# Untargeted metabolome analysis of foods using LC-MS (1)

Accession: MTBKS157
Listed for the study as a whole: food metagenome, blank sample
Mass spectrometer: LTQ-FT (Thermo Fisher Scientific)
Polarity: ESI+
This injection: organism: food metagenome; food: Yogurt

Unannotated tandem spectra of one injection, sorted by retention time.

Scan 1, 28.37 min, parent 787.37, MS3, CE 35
BEGIN PEAKS
751.387;1.00
769.312;0.99
670.233;0.12
752.536;0.08
653.295;0.05
733.323;0.05
599.306;0.04
688.300;0.03
759.574;0.03
581.686;0.03
END PEAKS

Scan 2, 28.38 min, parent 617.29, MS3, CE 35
BEGIN PEAKS
599.319;1.00
581.296;0.67
582.273;0.03
563.411;0.03
429.472;0.03
END PEAKS

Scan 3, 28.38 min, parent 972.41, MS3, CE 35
BEGIN PEAKS
955.517;1.00
954.429;0.69
902.179;0.30
698.323;0.24
710.630;0.21
597.537;0.18
713.753;0.17
548.294;0.16
599.498;0.15
841.077;0.11
END PEAKS

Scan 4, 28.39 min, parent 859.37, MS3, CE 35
BEGIN PEAKS
841.450;1.00
842.597;0.32
713.468;0.18
824.605;0.14
501.293;0.10
580.473;0.09
567.288;0.09
694.331;0.07
806.044;0.05
823.707;0.03
END PEAKS

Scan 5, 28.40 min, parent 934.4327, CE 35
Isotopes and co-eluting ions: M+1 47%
BEGIN PEAKS
751.344;1.00
769.304;0.92
787.346;0.68
746.475;0.59
670.331;0.47
652.349;0.35
599.420;0.24
916.455;0.20
752.408;0.16
653.321;0.16
END PEAKS

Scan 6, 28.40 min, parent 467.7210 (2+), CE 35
BEGIN PEAKS
787.358;1.00
617.283;0.55
769.315;0.26
449.729;0.20
318.071;0.18
458.904;0.11
688.316;0.11
599.358;0.11
746.498;0.08
447.302;0.08
END PEAKS

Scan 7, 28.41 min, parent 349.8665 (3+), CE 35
BEGIN PEAKS
409.482;1.00
475.025;0.58
203.097;0.08
231.023;0.06
155.136;0.03
END PEAKS

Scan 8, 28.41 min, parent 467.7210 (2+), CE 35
BEGIN PEAKS
787.348;1.00
617.279;0.54
449.876;0.26
769.305;0.25
318.110;0.21
788.461;0.18
458.747;0.18
688.351;0.11
599.414;0.11
447.272;0.11
END PEAKS

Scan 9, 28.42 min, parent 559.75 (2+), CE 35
BEGIN PEAKS
972.454;1.00
859.402;0.36
615.282;0.22
730.513;0.15
954.466;0.14
955.553;0.13
701.038;0.12
486.533;0.10
973.576;0.09
504.235;0.09
END PEAKS

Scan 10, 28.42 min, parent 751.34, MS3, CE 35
BEGIN PEAKS
652.423;1.00
723.335;0.23
733.366;0.19
581.346;0.09
715.395;0.07
599.434;0.07
707.413;0.06
734.454;0.05
634.488;0.04
563.285;0.03
END PEAKS

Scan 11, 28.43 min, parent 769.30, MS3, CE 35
BEGIN PEAKS
751.370;1.00
670.222;0.35
752.445;0.33
653.213;0.31
733.341;0.28
734.266;0.09
652.327;0.07
725.465;0.06
582.223;0.06
617.315;0.05
END PEAKS

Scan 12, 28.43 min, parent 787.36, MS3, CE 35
BEGIN PEAKS
751.375;1.00
769.289;0.92
670.318;0.15
652.171;0.05
752.469;0.05
653.295;0.04
383.012;0.04
759.220;0.03
724.151;0.03
733.396;0.02
END PEAKS

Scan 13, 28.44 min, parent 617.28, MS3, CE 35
BEGIN PEAKS
599.420;1.00
581.352;0.71
598.737;0.08
563.461;0.05
564.365;0.04
452.279;0.03
429.301;0.02
553.185;0.02
END PEAKS

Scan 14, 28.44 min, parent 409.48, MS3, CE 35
BEGIN PEAKS
331.454;1.00
400.541;0.68
365.002;0.54
391.831;0.43
355.898;0.41
201.099;0.19
373.780;0.17
347.231;0.17
374.499;0.14
129.063;0.10
END PEAKS

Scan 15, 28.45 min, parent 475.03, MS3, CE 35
BEGIN PEAKS
430.480;1.00
409.534;0.37
466.186;0.36
439.429;0.25
421.307;0.22
288.143;0.18
381.152;0.17
347.189;0.12
446.469;0.11
421.909;0.08
END PEAKS

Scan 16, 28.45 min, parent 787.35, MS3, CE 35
BEGIN PEAKS
769.409;1.00
751.366;0.98
670.118;0.15
599.319;0.05
752.403;0.03
743.351;0.03
564.308;0.03
556.345;0.03
582.325;0.02
563.378;0.02
END PEAKS

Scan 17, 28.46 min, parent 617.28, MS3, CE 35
BEGIN PEAKS
599.384;1.00
581.321;0.52
563.277;0.03
END PEAKS

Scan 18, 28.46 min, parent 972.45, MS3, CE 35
BEGIN PEAKS
954.687;1.00
955.452;0.30
937.516;0.17
936.588;0.07
797.300;0.07
839.456;0.07
808.286;0.06
909.485;0.06
358.232;0.05
827.229;0.05
END PEAKS

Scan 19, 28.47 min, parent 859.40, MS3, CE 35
BEGIN PEAKS
841.568;1.00
824.495;0.53
842.446;0.34
823.180;0.21
391.258;0.11
713.209;0.09
553.162;0.08
597.298;0.08
660.217;0.08
598.527;0.07
END PEAKS

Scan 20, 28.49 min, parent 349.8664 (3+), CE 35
BEGIN PEAKS
409.480;1.00
475.044;0.57
203.072;0.09
230.973;0.06
155.042;0.04
END PEAKS

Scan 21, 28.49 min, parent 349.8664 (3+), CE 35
BEGIN PEAKS
409.454;1.00
475.033;0.53
203.050;0.08
475.926;0.07
410.395;0.07
230.962;0.06
155.042;0.03
END PEAKS

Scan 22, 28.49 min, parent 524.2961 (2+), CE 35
BEGIN PEAKS
817.627;1.00
409.345;0.51
661.488;0.50
479.819;0.40
474.913;0.32
829.503;0.29
818.600;0.23
231.021;0.20
701.470;0.20
409.980;0.18
END PEAKS

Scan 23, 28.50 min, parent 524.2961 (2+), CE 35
BEGIN PEAKS
817.561;1.00
409.433;0.73
661.479;0.50
474.998;0.50
480.083;0.40
818.583;0.38
230.958;0.22
701.461;0.22
662.589;0.21
829.544;0.20
END PEAKS

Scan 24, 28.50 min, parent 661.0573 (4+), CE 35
BEGIN PEAKS
825.886;1.00
648.069;0.90
831.711;0.66
652.504;0.62
619.736;0.53
795.758;0.43
792.162;0.38
832.417;0.36
615.119;0.27
798.616;0.26
END PEAKS

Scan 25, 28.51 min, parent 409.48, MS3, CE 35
BEGIN PEAKS
400.493;1.00
331.321;0.96
364.940;0.90
391.841;0.39
373.773;0.32
355.788;0.30
201.095;0.19
347.350;0.15
128.967;0.14
372.348;0.10
END PEAKS

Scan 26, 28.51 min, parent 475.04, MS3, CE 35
BEGIN PEAKS
430.511;1.00
466.095;0.65
409.547;0.43
421.540;0.43
288.180;0.23
380.811;0.23
439.458;0.23
381.458;0.20
347.262;0.15
446.443;0.13
END PEAKS

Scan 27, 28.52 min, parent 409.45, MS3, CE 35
BEGIN PEAKS
331.320;1.00
400.552;0.94
364.829;0.76
373.922;0.44
355.893;0.43
391.702;0.25
200.998;0.22
156.951;0.21
129.042;0.18
216.172;0.13
END PEAKS

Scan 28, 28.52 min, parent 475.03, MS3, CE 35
BEGIN PEAKS
430.541;1.00
409.332;0.34
465.771;0.33
466.480;0.33
421.534;0.32
439.488;0.21
380.912;0.20
446.485;0.14
201.206;0.14
288.146;0.13
END PEAKS

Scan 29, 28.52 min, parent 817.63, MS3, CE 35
BEGIN PEAKS
728.558;1.00
710.622;0.97
471.506;0.79
453.380;0.48
661.455;0.37
782.622;0.23
799.612;0.23
599.368;0.19
572.620;0.17
446.552;0.16
END PEAKS

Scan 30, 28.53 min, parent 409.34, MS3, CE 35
BEGIN PEAKS
364.644;1.00
374.025;0.93
331.245;0.64
400.366;0.56
365.321;0.41
348.484;0.25
315.353;0.20
END PEAKS
